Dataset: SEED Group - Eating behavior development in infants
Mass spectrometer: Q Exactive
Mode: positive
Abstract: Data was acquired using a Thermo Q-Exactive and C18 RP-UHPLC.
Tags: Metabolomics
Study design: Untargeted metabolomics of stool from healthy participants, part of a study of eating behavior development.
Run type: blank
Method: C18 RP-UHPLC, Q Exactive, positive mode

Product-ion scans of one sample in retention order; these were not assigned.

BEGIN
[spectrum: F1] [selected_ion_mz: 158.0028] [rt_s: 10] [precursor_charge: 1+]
Mass | Abund [%]
----- | -----
55.9349 | 4
78.9971 | 10
97.0076 | 38
106.9919 | 50
125.0025 | 100
128.9507 | 5
135.9453 | 3
146.9613 | 3
158.0029 | 2
END

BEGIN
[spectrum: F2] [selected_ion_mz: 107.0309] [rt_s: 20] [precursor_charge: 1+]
Mass | Abund [%]
----- | -----
56.9652 | 61
60.9581 | 3
60.9869 | 4
62.0023 | 4
64.9551 | 3
68.9524 | 3
71.0075 | 2
74.9755 | 6
75.0099 | 20
78.9972 | 14
79.0180 | 5
79.0543 | 3
80.0497 | 5
81.0335 | 3
82.0176 | 3
84.0151 | 71
86.0258 | 2
87.0042 | 7
88.0757 | 4
88.9526 | 10
93.0203 | 29
97.0076 | 100
END

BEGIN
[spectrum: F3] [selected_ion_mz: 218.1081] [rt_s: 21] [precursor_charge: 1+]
Mass | Abund [%]
----- | -----
56.9653 | 9
72.0810 | 4
84.9597 | 39
88.9525 | 5
102.9700 | 6
131.0015 | 7
149.0121 | 24
172.9530 | 7
177.0072 | 17
180.9306 | 9
182.9361 | 12
190.0860 | 8
191.9412 | 36
192.9399 | 6
194.9434 | 34
199.9963 | 7
200.1280 | 100
200.1646 | 6
200.9259 | 10
200.9466 | 19
208.9256 | 7
218.1081 | 68
END

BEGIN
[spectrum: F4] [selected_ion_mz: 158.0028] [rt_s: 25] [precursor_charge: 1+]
Mass | Abund [%]
----- | -----
55.9348 | 3
78.9971 | 9
97.0076 | 39
106.9919 | 47
125.0025 | 100
128.9506 | 4
146.9612 | 2
END

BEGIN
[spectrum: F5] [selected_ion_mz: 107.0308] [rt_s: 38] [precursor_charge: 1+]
Mass | Abund [%]
----- | -----
56.9653 | 55
60.9582 | 4
60.9868 | 3
62.0023 | 5
64.9551 | 3
68.9524 | 4
70.0654 | 3
74.9755 | 6
75.0099 | 28
78.9972 | 11
79.0544 | 4
80.0496 | 5
81.0336 | 3
82.0177 | 3
84.0151 | 100
87.0041 | 5
88.0757 | 3
88.9527 | 9
90.0151 | 3
91.0230 | 3
93.0203 | 37
97.0076 | 83
END

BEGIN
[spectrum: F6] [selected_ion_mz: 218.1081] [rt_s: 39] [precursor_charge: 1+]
Mass | Abund [%]
----- | -----
56.9652 | 9
84.9597 | 37
102.9701 | 11
131.0018 | 11
149.0123 | 25
162.9209 | 6
167.0228 | 9
172.9533 | 8
177.0069 | 19
180.9309 | 10
182.9364 | 13
190.0861 | 8
191.9414 | 39
192.9406 | 10
194.9435 | 59
195.9432 | 6
199.9968 | 9
200.1280 | 100
200.9256 | 9
200.9463 | 23
201.9456 | 7
218.1082 | 78
END

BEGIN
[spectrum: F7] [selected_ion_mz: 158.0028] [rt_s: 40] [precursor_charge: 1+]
Mass | Abund [%]
----- | -----
55.9349 | 3
78.9971 | 9
97.0076 | 40
106.9919 | 46
125.0025 | 100
128.9507 | 3
146.9613 | 2
END

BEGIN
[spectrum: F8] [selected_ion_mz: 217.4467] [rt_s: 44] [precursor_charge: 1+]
Mass | Abund [%]
----- | -----
56.9652 | 9
84.9597 | 58
102.9702 | 11
131.0016 | 6
149.0122 | 24
167.0227 | 7
176.9340 | 5
177.0069 | 15
182.9359 | 15
190.0860 | 6
191.9412 | 47
192.9404 | 6
193.9471 | 5
194.9433 | 57
199.9966 | 9
200.1281 | 100
200.1649 | 7
200.9462 | 35
201.9453 | 5
205.9387 | 7
END

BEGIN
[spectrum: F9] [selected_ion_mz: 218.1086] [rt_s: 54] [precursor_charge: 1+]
Mass | Abund [%]
----- | -----
56.9652 | 10
84.9598 | 45
88.9526 | 7
102.9701 | 8
131.0017 | 11
149.0122 | 31
162.9204 | 7
177.0071 | 17
180.9319 | 13
182.9358 | 17
190.0855 | 10
191.9413 | 43
192.9407 | 7
194.9435 | 65
199.9965 | 8
200.1281 | 100
200.1651 | 8
200.9259 | 14
200.9465 | 36
205.9393 | 7
208.9268 | 10
218.1083 | 83
END

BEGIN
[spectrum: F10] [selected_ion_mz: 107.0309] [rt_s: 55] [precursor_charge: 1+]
Mass | Abund [%]
----- | -----
56.9653 | 63
60.9581 | 3
60.9868 | 3
62.0023 | 5
64.9551 | 4
68.9524 | 4
70.0655 | 4
71.0075 | 2
74.9756 | 6
75.0100 | 27
78.9973 | 15
79.0544 | 3
80.0497 | 5
81.0337 | 3
82.0176 | 4
84.0151 | 92
87.0042 | 4
88.0757 | 4
88.9527 | 10
90.0150 | 4
93.0203 | 37
97.0076 | 100
END

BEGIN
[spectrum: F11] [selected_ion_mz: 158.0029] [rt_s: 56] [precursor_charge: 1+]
Mass | Abund [%]
----- | -----
55.9349 | 3
78.9972 | 9
97.0076 | 40
106.9919 | 47
125.0025 | 100
128.9507 | 3
END

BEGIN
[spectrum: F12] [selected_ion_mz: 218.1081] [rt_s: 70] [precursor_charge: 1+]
Mass | Abund [%]
----- | -----
56.9652 | 13
84.9598 | 49
88.9526 | 6
102.9704 | 9
131.0014 | 9
149.0119 | 26
167.0228 | 7
177.0070 | 18
180.9312 | 13
182.9359 | 17
190.0856 | 11
191.9413 | 55
192.9406 | 7
194.9435 | 62
195.9428 | 6
199.9965 | 8
200.1281 | 100
200.1648 | 7
200.9259 | 10
200.9465 | 33
201.9440 | 10
218.1082 | 93
END

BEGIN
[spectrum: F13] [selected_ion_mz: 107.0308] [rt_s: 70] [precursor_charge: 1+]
Mass | Abund [%]
----- | -----
56.9652 | 58
60.9582 | 4
60.9870 | 2
62.0022 | 4
64.9551 | 3
68.9524 | 4
70.0654 | 3
71.0075 | 3
74.9755 | 6
75.0100 | 23
78.9972 | 14
79.0544 | 5
80.0496 | 4
81.0335 | 4
82.0179 | 3
84.0151 | 83
86.0257 | 2
87.0041 | 3
88.0757 | 4
88.9525 | 10
93.0203 | 33
97.0076 | 100
END

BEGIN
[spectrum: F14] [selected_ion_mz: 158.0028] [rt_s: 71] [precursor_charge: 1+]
Mass | Abund [%]
----- | -----
55.9349 | 3
78.9971 | 9
97.0076 | 40
106.9919 | 47
125.0025 | 100
128.9506 | 3
END

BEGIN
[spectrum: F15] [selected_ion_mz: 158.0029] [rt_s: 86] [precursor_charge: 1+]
Mass | Abund [%]
----- | -----
55.9349 | 3
78.9972 | 8
97.0076 | 40
106.9919 | 46
125.0025 | 100
128.9507 | 3
END

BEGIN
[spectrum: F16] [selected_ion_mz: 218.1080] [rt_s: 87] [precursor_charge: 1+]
Mass | Abund [%]
----- | -----
56.9653 | 15
84.9598 | 53
88.9526 | 7
102.9704 | 14
131.0017 | 10
149.0123 | 35
167.0228 | 10
177.0071 | 21
180.9310 | 15
182.9363 | 19
190.0861 | 9
191.9413 | 55
192.9401 | 8
194.9436 | 70
199.9969 | 9
200.1281 | 100
200.1653 | 7
200.9261 | 16
200.9468 | 37
201.1308 | 7
205.9388 | 8
218.1085 | 97
END

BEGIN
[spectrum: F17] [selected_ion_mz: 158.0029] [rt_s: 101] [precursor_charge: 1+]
Mass | Abund [%]
----- | -----
55.9349 | 3
78.9972 | 9
97.0076 | 39
106.9919 | 45
125.0025 | 100
128.9506 | 3
END

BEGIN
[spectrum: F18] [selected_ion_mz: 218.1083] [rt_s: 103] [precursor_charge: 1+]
Mass | Abund [%]
----- | -----
56.9653 | 10
84.9598 | 49
120.9809 | 6
131.0016 | 12
149.0121 | 33
167.0227 | 8
172.9529 | 9
177.0071 | 15
180.9317 | 9
182.9357 | 11
190.0860 | 8
191.9413 | 49
192.9400 | 9
194.9436 | 57
199.9969 | 10
200.1281 | 100
200.1643 | 6
200.9259 | 12
200.9466 | 25
205.9393 | 7
208.9262 | 7
218.1083 | 82
END

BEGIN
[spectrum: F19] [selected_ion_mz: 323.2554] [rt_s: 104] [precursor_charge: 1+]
Mass | Abund [%]
----- | -----
84.9597 | 10
182.8193 | 9
206.9294 | 10
207.0541 | 18
232.9283 | 12
260.9138 | 8
277.0951 | 100
280.9052 | 10
294.9251 | 17
304.9164 | 14
309.8886 | 9
311.8833 | 9
317.9075 | 10
318.0226 | 9
318.0605 | 8
320.8847 | 34
323.2552 | 31
END

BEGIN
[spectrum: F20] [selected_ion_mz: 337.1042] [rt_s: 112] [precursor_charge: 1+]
Mass | Abund [%]
----- | -----
84.9599 | 2
258.9372 | 3
268.9203 | 5
270.9373 | 2
280.9199 | 1
286.9323 | 22
290.8963 | 35
291.8960 | 8
294.9175 | 8
295.9175 | 24
296.9156 | 23
308.9082 | 31
309.9066 | 5
313.9286 | 6
314.8823 | 6
314.9261 | 47
318.9053 | 11
320.8850 | 2
325.8766 | 2
330.2397 | 2
332.9376 | 4
337.1042 | 100
END

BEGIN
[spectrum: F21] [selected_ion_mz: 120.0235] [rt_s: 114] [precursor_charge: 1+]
Mass | Abund [%]
----- | -----
56.9652 | 5
60.9868 | 3
68.9524 | 2
72.0811 | 2
73.0843 | 4
78.9972 | 11
79.0180 | 1
84.9597 | 4
88.0231 | 3
91.0541 | 1
92.0494 | 2
93.0699 | 2
97.0076 | 67
97.0278 | 1
102.0129 | 7
103.0542 | 2
120.0236 | 100
END

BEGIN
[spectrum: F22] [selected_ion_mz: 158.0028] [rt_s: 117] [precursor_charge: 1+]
Mass | Abund [%]
----- | -----
78.9972 | 13
97.0076 | 39
106.9919 | 57
125.0025 | 100
158.0029 | 2
END

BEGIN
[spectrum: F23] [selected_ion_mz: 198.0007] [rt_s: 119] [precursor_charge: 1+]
Mass | Abund [%]
----- | -----
97.0076 | 3
106.9919 | 8
125.0025 | 17
156.9744 | 8
158.0029 | 9
174.9850 | 100
176.0134 | 5
179.9903 | 4
198.0009 | 38
END

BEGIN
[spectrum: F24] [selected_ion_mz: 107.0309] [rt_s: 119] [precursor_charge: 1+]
Mass | Abund [%]
----- | -----
56.9653 | 52
62.0023 | 5
64.9551 | 10
71.0075 | 2
74.9756 | 5
75.0099 | 28
78.9972 | 8
80.0497 | 3
83.0129 | 5
84.0151 | 100
88.0760 | 3
92.0181 | 3
93.0203 | 42
97.0076 | 65
END

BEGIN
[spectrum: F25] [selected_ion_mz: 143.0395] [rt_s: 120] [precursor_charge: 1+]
Mass | Abund [%]
----- | -----
56.9652 | 10
70.0128 | 17
78.9973 | 4
79.0180 | 100
84.9597 | 88
88.0231 | 40
97.0075 | 16
102.0129 | 6
102.9702 | 20
113.9637 | 3
120.0235 | 75
120.9807 | 8
138.0340 | 4
END

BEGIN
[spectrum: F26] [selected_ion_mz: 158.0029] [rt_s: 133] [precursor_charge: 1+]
Mass | Abund [%]
----- | -----
78.9972 | 7
86.0965 | 2
90.9766 | 4
97.0076 | 37
106.9919 | 41
112.1121 | 4
125.0025 | 100
END

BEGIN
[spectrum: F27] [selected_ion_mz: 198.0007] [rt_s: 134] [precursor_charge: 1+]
Mass | Abund [%]
----- | -----
70.0653 | 5
72.0812 | 3
84.9598 | 3
86.0965 | 5
97.0075 | 16
106.9919 | 49
113.9635 | 5
115.9641 | 9
124.0754 | 2
125.0025 | 96
152.1069 | 3
156.9745 | 7
158.0029 | 49
170.1176 | 8
174.9849 | 100
176.0134 | 31
179.9902 | 3
180.1019 | 3
198.0008 | 43
END

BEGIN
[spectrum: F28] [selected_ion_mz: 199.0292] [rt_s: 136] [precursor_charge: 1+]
Mass | Abund [%]
----- | -----
74.0967 | 9
78.9973 | 3
83.0858 | 2
84.0809 | 3
86.0965 | 2
97.0076 | 15
100.0758 | 3
106.9919 | 43
115.9643 | 2
125.0025 | 100
128.9509 | 5
146.9615 | 3
148.0184 | 3
158.0029 | 49
158.1544 | 2
174.9849 | 12
176.0134 | 25
END

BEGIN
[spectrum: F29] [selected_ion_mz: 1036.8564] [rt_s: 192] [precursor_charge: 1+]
Mass | Abund [%]
----- | -----
59.0495 | 32
117.0908 | 7
261.0699 | 5
311.2941 | 100
312.2974 | 27
441.4200 | 5
559.9698 | 6
END

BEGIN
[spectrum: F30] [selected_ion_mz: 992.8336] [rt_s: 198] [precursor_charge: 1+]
Mass | Abund [%]
----- | -----
53.9861 | 4
59.0496 | 30
72.9521 | 5
136.0155 | 5
145.0270 | 5
304.7115 | 6
311.2937 | 100
312.2959 | 24
473.5444 | 6
617.1086 | 6
END

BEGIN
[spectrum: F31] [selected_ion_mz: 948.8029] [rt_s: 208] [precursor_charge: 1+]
Mass | Abund [%]
----- | -----
57.0341 | 4
57.9520 | 3
59.0496 | 16
86.0434 | 3
311.2938 | 100
312.2973 | 25
637.1582 | 5
640.6538 | 4
END

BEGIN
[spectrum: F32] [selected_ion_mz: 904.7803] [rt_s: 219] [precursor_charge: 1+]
Mass | Abund [%]
----- | -----
59.0496 | 23
88.0963 | 4
116.0085 | 4
172.9615 | 5
246.9930 | 5
311.2939 | 100
312.2964 | 47
336.3054 | 6
572.3332 | 5
721.3596 | 6
END

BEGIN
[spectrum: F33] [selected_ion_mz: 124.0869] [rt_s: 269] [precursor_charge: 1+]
Mass | Abund [%]
----- | -----
83.0608 | 2
124.0869 | 100
END

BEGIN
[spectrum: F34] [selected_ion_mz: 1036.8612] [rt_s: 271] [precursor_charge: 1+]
Mass | Abund [%]
----- | -----
59.0496 | 10
87.0442 | 2
311.2937 | 100
312.2966 | 4
339.3259 | 94
340.3310 | 6
733.3824 | 3
END

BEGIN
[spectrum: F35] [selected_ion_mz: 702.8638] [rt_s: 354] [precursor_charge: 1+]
Mass | Abund [%]
----- | -----
59.0496 | 3
90.9766 | 52
158.9642 | 59
184.0733 | 14
195.0031 | 6
226.9516 | 100
294.9384 | 3
362.9268 | 12
430.9100 | 4
END

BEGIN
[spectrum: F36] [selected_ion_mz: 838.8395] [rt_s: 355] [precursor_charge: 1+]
Mass | Abund [%]
----- | -----
59.0496 | 2
90.9766 | 36
158.9642 | 47
226.9516 | 100
294.9386 | 3
362.9259 | 15
430.9133 | 10
END

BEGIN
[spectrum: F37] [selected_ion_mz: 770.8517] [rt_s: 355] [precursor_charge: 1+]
Mass | Abund [%]
----- | -----
90.9766 | 53
158.9641 | 62
226.9516 | 100
294.9383 | 4
362.9265 | 16
430.9124 | 4
END

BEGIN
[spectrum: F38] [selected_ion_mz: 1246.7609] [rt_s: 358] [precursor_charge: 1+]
Mass | Abund [%]
----- | -----
90.9766 | 31
158.9642 | 39
226.9515 | 100
362.9268 | 14
430.9131 | 9
END

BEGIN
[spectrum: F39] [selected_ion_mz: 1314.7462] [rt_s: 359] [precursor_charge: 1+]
Mass | Abund [%]
----- | -----
60.9025 | 3
89.0193 | 3
90.9765 | 32
135.8817 | 3
149.0293 | 3
158.9640 | 41
199.8105 | 3
207.8065 | 3
213.2555 | 3
226.9513 | 100
362.9260 | 14
435.2836 | 3
573.6482 | 3
END

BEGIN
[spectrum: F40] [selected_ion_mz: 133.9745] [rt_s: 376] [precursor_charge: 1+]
Mass | Abund [%]
----- | -----
56.9652 | 7
72.9374 | 5
74.9377 | 5
84.9598 | 56
89.0020 | 31
90.0007 | 100
91.0005 | 33
92.9494 | 7
98.0072 | 15
99.0060 | 50
100.0057 | 18
101.0113 | 14
102.9702 | 12
113.9636 | 17
115.9640 | 5
117.9595 | 9
118.9596 | 4
119.9571 | 22
120.9654 | 4
120.9807 | 5
121.9566 | 6
131.9742 | 7
END

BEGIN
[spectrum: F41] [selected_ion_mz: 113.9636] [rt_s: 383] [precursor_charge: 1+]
Mass | Abund [%]
----- | -----
56.9652 | 2
60.9581 | 3
62.0241 | 4
70.0290 | 2
71.0294 | 100
72.9374 | 91
80.0345 | 17
81.0144 | 2
84.9598 | 10
90.0008 | 3
90.0196 | 3
90.9477 | 25
91.0007 | 3
100.0241 | 5
108.9582 | 3
113.9637 | 11
END

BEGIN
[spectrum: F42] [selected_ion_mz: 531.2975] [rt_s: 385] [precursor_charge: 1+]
Mass | Abund [%]
----- | -----
55.9880 | 5
70.0381 | 5
86.0962 | 6
103.9321 | 5
214.9169 | 26
232.9282 | 100
250.9384 | 59
344.8767 | 9
348.9526 | 6
362.8864 | 40
380.8968 | 12
455.6880 | 6
520.4799 | 5
END

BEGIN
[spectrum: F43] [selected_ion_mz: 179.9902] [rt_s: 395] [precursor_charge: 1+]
Mass | Abund [%]
----- | -----
56.9653 | 14
70.9421 | 6
84.0809 | 2
84.9599 | 11
88.9525 | 4
97.9914 | 6
102.9702 | 2
108.0443 | 3
111.9684 | 62
113.9637 | 5
116.0020 | 6
116.9719 | 3
129.9790 | 25
134.0125 | 2
139.9633 | 11
152.0707 | 3
155.9747 | 4
156.9745 | 9
157.9740 | 14
162.0912 | 3
174.9851 | 100
END

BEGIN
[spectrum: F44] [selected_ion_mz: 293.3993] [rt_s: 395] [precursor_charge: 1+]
Mass | Abund [%]
----- | -----
73.0216 | 5
81.0699 | 5
84.9598 | 49
88.9526 | 8
102.9701 | 6
175.9974 | 5
196.9039 | 6
198.8463 | 6
214.9157 | 8
232.9281 | 24
248.9038 | 11
250.9383 | 6
252.8951 | 13
253.8960 | 56
257.9678 | 100
262.9007 | 75
267.8931 | 41
270.9541 | 33
271.9050 | 8
275.9779 | 27
276.8999 | 36
END

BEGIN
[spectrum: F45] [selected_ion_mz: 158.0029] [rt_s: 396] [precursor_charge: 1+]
Mass | Abund [%]
----- | -----
55.9349 | 7
78.9972 | 7
84.9598 | 3
86.0965 | 4
97.0076 | 40
106.9920 | 40
111.9683 | 5
112.1121 | 9
115.9641 | 2
125.0025 | 100
128.9507 | 8
129.9789 | 3
135.9454 | 3
146.9614 | 5
153.9559 | 3
END

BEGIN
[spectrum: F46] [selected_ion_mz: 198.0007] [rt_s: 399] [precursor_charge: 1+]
Mass | Abund [%]
----- | -----
56.9653 | 2
84.9598 | 11
106.9920 | 6
113.9637 | 3
125.0025 | 12
156.9745 | 8
158.0029 | 6
169.9441 | 3
170.1178 | 2
174.9850 | 100
175.9555 | 5
175.9833 | 2
176.0126 | 4
178.9496 | 3
179.9905 | 5
183.9417 | 5
184.9605 | 2
198.0009 | 36
END

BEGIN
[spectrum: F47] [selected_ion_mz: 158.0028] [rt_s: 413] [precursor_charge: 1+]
Mass | Abund [%]
----- | -----
55.9349 | 6
78.9971 | 8
84.9597 | 2
86.0965 | 3
97.0076 | 41
106.9919 | 45
111.9683 | 5
112.1120 | 5
125.0025 | 100
128.9507 | 8
129.9789 | 2
135.9454 | 4
146.9612 | 5
153.9559 | 3
END

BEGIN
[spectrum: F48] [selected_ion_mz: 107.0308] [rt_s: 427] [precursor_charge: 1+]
Mass | Abund [%]
----- | -----
56.9653 | 38
60.9582 | 3
60.9869 | 3
62.0024 | 3
64.9550 | 3
68.9524 | 4
70.0654 | 3
72.9374 | 3
74.9755 | 4
75.0099 | 15
78.9972 | 14
79.0543 | 3
80.0497 | 4
81.0336 | 2
82.0178 | 3
84.0151 | 52
87.0041 | 8
88.0757 | 3
88.9527 | 6
93.0203 | 25
96.0151 | 2
97.0076 | 100
END

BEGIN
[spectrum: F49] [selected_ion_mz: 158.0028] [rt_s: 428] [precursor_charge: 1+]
Mass | Abund [%]
----- | -----
55.9349 | 3
78.9972 | 9
97.0076 | 39
106.9919 | 48
125.0025 | 100
128.9506 | 4
END

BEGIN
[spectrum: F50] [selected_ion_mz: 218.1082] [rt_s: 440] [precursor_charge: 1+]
Mass | Abund [%]
----- | -----
56.9652 | 8
84.9598 | 46
102.9701 | 11
131.0016 | 11
149.0122 | 28
162.9207 | 6
172.9522 | 7
177.0072 | 16
180.9310 | 12
182.9361 | 13
190.0860 | 9
191.9415 | 34
194.9435 | 66
195.9430 | 6
199.9962 | 10
200.1281 | 100
200.1648 | 8
200.9259 | 13
200.9468 | 25
205.9388 | 7
208.9262 | 8
218.1083 | 84
END

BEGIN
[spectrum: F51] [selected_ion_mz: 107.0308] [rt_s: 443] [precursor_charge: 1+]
Mass | Abund [%]
----- | -----
56.9652 | 46
60.9580 | 3
60.9868 | 3
62.0023 | 3
64.9551 | 4
68.9523 | 4
71.0074 | 3
72.9374 | 3
74.9755 | 5
75.0099 | 21
78.9972 | 13
79.0544 | 3
80.0496 | 5
81.0337 | 3
82.0178 | 3
84.0151 | 71
87.0041 | 5
88.0756 | 4
88.9526 | 8
91.0224 | 3
93.0203 | 32
97.0076 | 100
END

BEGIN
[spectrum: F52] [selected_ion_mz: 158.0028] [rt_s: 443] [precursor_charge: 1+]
Mass | Abund [%]
----- | -----
55.9348 | 3
78.9972 | 9
97.0076 | 38
106.9919 | 47
125.0025 | 100
128.9507 | 3
END

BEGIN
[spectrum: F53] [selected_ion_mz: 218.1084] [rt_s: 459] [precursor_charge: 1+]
Mass | Abund [%]
----- | -----
56.9653 | 12
84.9598 | 53
102.9702 | 9
131.0016 | 10
149.0124 | 36
162.9206 | 8
167.0225 | 7
172.9525 | 7
177.0072 | 23
180.9311 | 14
182.9360 | 16
190.0861 | 7
191.9413 | 54
192.9408 | 8
194.9435 | 77
195.9439 | 10
199.9965 | 12
200.1281 | 100
200.9258 | 14
200.9466 | 38
201.9456 | 10
218.1082 | 96
END

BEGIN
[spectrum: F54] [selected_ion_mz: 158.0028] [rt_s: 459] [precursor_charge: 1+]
Mass | Abund [%]
----- | -----
55.9348 | 3
78.9971 | 9
97.0076 | 40
106.9919 | 48
125.0025 | 100
128.9506 | 3
END

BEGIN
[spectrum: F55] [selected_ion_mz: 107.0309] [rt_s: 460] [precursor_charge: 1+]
Mass | Abund [%]
----- | -----
56.9652 | 57
60.9580 | 3
60.9869 | 3
62.0024 | 4
64.9552 | 3
68.9524 | 4
70.0653 | 4
71.0074 | 3
74.9757 | 5
75.0099 | 20
78.9972 | 14
79.0543 | 4
80.0496 | 5
81.0336 | 4
82.0175 | 3
84.0151 | 78
87.0041 | 5
88.0758 | 4
88.9526 | 9
91.0228 | 3
93.0203 | 33
97.0076 | 100
END

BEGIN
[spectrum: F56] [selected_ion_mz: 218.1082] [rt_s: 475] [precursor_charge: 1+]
Mass | Abund [%]
----- | -----
56.9652 | 12
84.9598 | 49
102.9704 | 11
131.0012 | 11
149.0121 | 28
167.0228 | 7
172.9522 | 8
177.0073 | 19
180.9308 | 9
182.9358 | 13
190.0851 | 11
191.9411 | 42
192.9410 | 9
194.9435 | 81
195.9431 | 7
199.9963 | 9
200.1281 | 100
200.1648 | 9
200.9258 | 13
200.9465 | 30
201.9456 | 9
218.1084 | 85
END

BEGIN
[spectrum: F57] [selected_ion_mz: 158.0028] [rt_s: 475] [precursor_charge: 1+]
Mass | Abund [%]
----- | -----
55.9348 | 3
78.9972 | 10
97.0076 | 40
106.9919 | 47
125.0025 | 100
128.9506 | 4
END

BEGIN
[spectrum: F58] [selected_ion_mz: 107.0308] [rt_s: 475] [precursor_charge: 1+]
Mass | Abund [%]
----- | -----
56.9652 | 57
60.9581 | 4
60.9869 | 3
62.0023 | 4
64.9551 | 4
68.9523 | 4
70.0655 | 3
74.9756 | 6
75.0099 | 25
78.9972 | 14
79.0544 | 4
80.0496 | 5
81.0335 | 5
82.0178 | 4
84.0151 | 84
87.0042 | 5
88.0757 | 5
88.9527 | 9
90.0151 | 2
91.0230 | 4
93.0203 | 36
97.0076 | 100
END

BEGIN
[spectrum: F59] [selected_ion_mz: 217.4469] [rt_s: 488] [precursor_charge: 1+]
Mass | Abund [%]
----- | -----
56.9652 | 9
84.9598 | 68
102.9704 | 15
105.0333 | 7
120.9805 | 6
131.0015 | 7
149.0123 | 27
167.0232 | 6
176.9346 | 7
177.0070 | 16
182.9359 | 17
190.0867 | 9
191.9413 | 66
193.9465 | 6
194.9436 | 73
199.9967 | 11
200.1280 | 100
200.1652 | 7
200.9465 | 46
205.9388 | 13
212.9389 | 5
214.9435 | 5
END

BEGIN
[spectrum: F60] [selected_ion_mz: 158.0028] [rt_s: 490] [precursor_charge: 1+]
Mass | Abund [%]
----- | -----
55.9348 | 3
78.9971 | 9
97.0075 | 41
106.9919 | 47
125.0024 | 100
128.9505 | 3
END

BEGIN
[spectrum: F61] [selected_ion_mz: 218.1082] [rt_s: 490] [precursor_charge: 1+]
Mass | Abund [%]
----- | -----
56.9652 | 11
84.9598 | 50
88.9525 | 9
102.9702 | 14
131.0013 | 8
149.0122 | 23
162.9206 | 9
172.9524 | 7
177.0073 | 15
180.9318 | 13
182.9362 | 20
190.0860 | 8
191.9412 | 65
192.9404 | 13
194.9434 | 70
195.9431 | 7
199.9967 | 8
200.1280 | 100
200.9260 | 14
200.9465 | 38
201.9464 | 8
218.1082 | 90
END

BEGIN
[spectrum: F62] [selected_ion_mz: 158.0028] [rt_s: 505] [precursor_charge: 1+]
Mass | Abund [%]
----- | -----
55.9348 | 2
78.9971 | 9
97.0076 | 40
106.9919 | 47
125.0025 | 100
128.9506 | 3
END

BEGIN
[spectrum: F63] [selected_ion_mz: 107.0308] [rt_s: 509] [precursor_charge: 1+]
Mass | Abund [%]
----- | -----
56.9653 | 64
60.9581 | 4
60.9869 | 4
62.0024 | 5
64.9551 | 5
68.9524 | 5
70.0654 | 3
74.9755 | 6
75.0100 | 25
78.9972 | 16
79.0544 | 4
80.0497 | 6
81.0337 | 4
82.0176 | 4
84.0151 | 85
86.0257 | 3
87.0042 | 5
88.0758 | 3
88.9526 | 10
91.0229 | 3
93.0203 | 37
97.0076 | 100
END
